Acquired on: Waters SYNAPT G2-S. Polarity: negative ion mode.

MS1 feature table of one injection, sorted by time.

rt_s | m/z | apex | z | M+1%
18 | 339.864 | 3.4e2 | - | -
26 | 396.996 | 1.5e2 | - | -
46 | 146.046 | 1.1e3 | - | -
51 | 216.033 | 1.8e3 | - | -
51 | 113.024 | 1.8e3 | - | -
51 | 133.050 | 1.7e3 | - | -
51 | 115.004 | 1.4e3 | - | -
51 | 323.014 | 1.3e3 | - | -
51 | 110.024 | 1.3e3 | - | -
51 | 289.065 | 1.2e3 | - | -
51 | 170.045 | 9.1e2 | - | -
51 | 217.082 | 9.0e2 | - | -
51 | 353.067 | 8.1e2 | - | -
51 | 157.013 | 7.0e2 | - | -
51 | 127.051 | 6.6e2 | - | -
54 | 153.030 | 1.8e3 | - | -
54 | 144.066 | 1.6e3 | - | -
54 | 134.894 | 1.4e3 | - | -
54 | 265.056 | 9.1e2 | - | -
54 | 326.934 | 5.5e2 | - | -
59 | 363.876 | 1.8e3 | - | -
59 | 202.071 | 1.6e3 | - | -
59 | 396.997 | 9.8e2 | - | -
63 | 142.051 | 2.3e3 | - | -
63 | 151.025 | 1.8e3 | - | -
63 | 354.929 | 1.6e3 | - | -
63 | 213.000 | 1.3e3 | - | -
63 | 199.940 | 1.1e3 | - | -
63 | 280.971 | 1.1e3 | - | -
66 | 270.106 | 2.2e3 | - | -
66 | 343.024 | 2.2e3 | - | -
66 | 408.994 | 1.8e3 | - | -
66 | 253.081 | 1.7e3 | - | -
66 | 248.966 | 1.7e3 | - | -
66 | 288.116 | 1.5e3 | - | -
66 | 130.051 | 1.1e3 | - | -
66 | 195.032 | 1.1e3 | - | -
66 | 292.956 | 1.1e3 | - | -
66 | 315.068 | 8.7e2 | - | -
66 | 292.929 | 6.6e2 | - | -
66 | 152.917 | 3.3e2 | - | -
71 | 188.055 | 2.4e3 | - | -
71 | 249.005 | 2.3e3 | - | -
71 | 159.065 | 2.0e3 | - | -
71 | 440.003 | 1.9e3 | - | -
71 | 285.057 | 1.9e3 | - | -
71 | 310.098 | 1.7e3 | - | -
71 | 342.937 | 1.3e3 | - | -
71 | 148.040 | 1.1e3 | - | -
71 | 171.040 | 9.5e2 | - | -
71 | 246.990 | 6.7e2 | - | -
71 | 209.055 | 5.0e2 | - | -
71 | 461.999 | 4.4e2 | - | -
74 | 285.069 | 2.0e3 | - | -
74 | 117.019 | 1.8e3 | - | -
74 | 257.075 | 1.7e3 | - | -
74 | 215.000 | 1.5e3 | - | -
74 | 394.129 | 8.5e2 | - | -
74 | 183.015 | 3.0e2 | - | -
79 | 168.077 | 2.0e3 | - | -
79 | 287.037 | 1.6e3 | - | -
79 | 194.976 | 1.4e3 | - | -
79 | 335.054 | 1.2e3 | - | -
79 | 327.079 | 7.7e2 | - | -
79 | 283.088 | 5.7e2 | - | -
79 | 310.046 | 4.0e2 | - | -
79 | 186.929 | 3.6e2 | - | -
79 | 374.092 | 2.9e2 | - | -
79 | 269.018 | 2.6e2 | - | -
83 | 289.052 | 2.4e3 | - | -
83 | 173.092 | 2.2e3 | - | -
83 | 284.085 | 1.7e3 | - | -
83 | 267.070 | 1.4e3 | - | -
83 | 245.090 | 9.0e2 | - | -
83 | 273.059 | 8.8e2 | - | -
83 | 323.035 | 7.7e2 | - | -
83 | 171.113 | 7.4e2 | - | -
83 | 439.007 | 5.3e2 | - | -
83 | 216.918 | 4.9e2 | - | -
87 | 103.040 | 2.4e3 | - | -
87 | 232.974 | 1.7e3 | - | -
87 | 234.001 | 1.3e3 | - | -
87 | 485.077 | 1.1e3 | - | -
87 | 166.012 | 1.1e3 | - | -
87 | 152.071 | 8.2e2 | - | -
87 | 280.989 | 6.9e2 | - | -
87 | 130.087 | 4.6e2 | - | -
91 | 135.030 | 1.5e3 | - | -
91 | 102.056 | 1.3e3 | - | -
91 | 163.025 | 1.2e3 | - | -
91 | 171.026 | 1.1e3 | - | -
91 | 222.997 | 1.1e3 | - | -
91 | 268.076 | 9.7e2 | - | -
91 | 160.997 | 8.2e2 | - | -
91 | 212.052 | 8.1e2 | - | -
91 | 116.928 | 4.6e2 | - | -
91 | 180.912 | 3.5e2 | - | -
94 | 402.988 | 2.0e3 | - | -
94 | 387.048 | 9.3e2 | - | -
94 | 213.123 | 6.9e2 | - | -
